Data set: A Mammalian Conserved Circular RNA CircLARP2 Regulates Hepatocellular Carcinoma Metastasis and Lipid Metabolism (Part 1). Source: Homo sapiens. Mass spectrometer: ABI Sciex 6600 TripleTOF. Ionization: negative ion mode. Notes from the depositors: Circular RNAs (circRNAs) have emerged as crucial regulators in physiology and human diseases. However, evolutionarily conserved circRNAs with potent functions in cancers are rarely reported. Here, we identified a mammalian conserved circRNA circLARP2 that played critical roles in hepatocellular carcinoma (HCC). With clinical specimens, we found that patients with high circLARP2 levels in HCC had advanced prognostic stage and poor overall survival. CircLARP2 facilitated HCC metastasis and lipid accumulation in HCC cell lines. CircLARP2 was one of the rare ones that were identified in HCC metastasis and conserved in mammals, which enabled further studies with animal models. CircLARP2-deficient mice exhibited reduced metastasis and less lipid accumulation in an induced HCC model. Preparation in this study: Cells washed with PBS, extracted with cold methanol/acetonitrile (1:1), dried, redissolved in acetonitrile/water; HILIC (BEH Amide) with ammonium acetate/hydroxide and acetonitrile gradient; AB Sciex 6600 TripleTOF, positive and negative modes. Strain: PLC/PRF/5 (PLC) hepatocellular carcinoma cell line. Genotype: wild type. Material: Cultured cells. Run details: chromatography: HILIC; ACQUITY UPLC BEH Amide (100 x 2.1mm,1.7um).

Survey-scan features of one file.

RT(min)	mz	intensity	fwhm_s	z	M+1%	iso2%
11.63	136.9368	1.8e3	7	-	-	-
11.63	183.0046	1.7e3	24	-	-	-
11.64	233.1547	3.1e3	10	-	-	-
11.64	199.1734	2.6e3	5	-	-	-
11.65	138.0198	3.2e3	11	-	-	-
11.65	171.1025	1.3e3	1	-	-	-
11.66	158.1262	1.9e3	12	-	-	-
11.66	265.1443	2.0e3	1	-	-	-
11.66	227.2012	1.2e3	6	-	-	-
11.67	154.9474	3.3e3	19	-	-	-
11.67	152.0346	1.9e3	21	-	-	-
11.67	117.9273	1.5e3	5	-	-	-
11.67	196.0115	1.3e3	3	-	-	-
11.67	248.9708	3.3e3	2	-	-	-
11.68	183.1393	3.1e3	15	-	-	-
11.68	232.9250	1.9e3	3	-	-	-
11.68	283.2649	2.3e3	12	1	28	-
11.69	255.2328	3.9e3	15	-	-	-
11.69	122.0328	1.2e3	2	-	-	-
11.71	119.9455	1.2e3	2	-	-	-
11.71	199.1717	2.5e3	5	-	-	-
11.71	183.0043	1.4e3	3	-	-	-
11.72	172.9562	2.3e3	4	-	-	-
11.72	232.9238	1.9e3	9	-	-	-
11.73	180.0350	3.9e3	4	1	19	-
11.73	135.9713	3.3e3	10	-	-	-
11.73	219.1745	2.1e3	19	-	-	-
11.73	171.1374	7.7e3	9	-	-	-
11.73	141.9238	1.6e3	8	-	-	-
11.73	255.2357	3.9e3	3	-	-	-
11.73	199.1684	2.5e3	2	-	-	-
11.75	136.9362	1.2e3	8	-	-	-
11.76	233.1578	3.1e3	3	-	-	-
11.77	227.2011	1.3e3	4	-	-	-
11.77	138.0192	2.9e3	11	-	-	-
11.77	183.1372	2.3e3	6	-	-	-
11.77	196.0104	1.6e3	5	-	-	-
11.78	250.1441	1.8e3	9	-	-	-
11.79	94.9804	4.3e3	11	-	-	-
11.79	166.0516	1.3e3	4	-	-	-
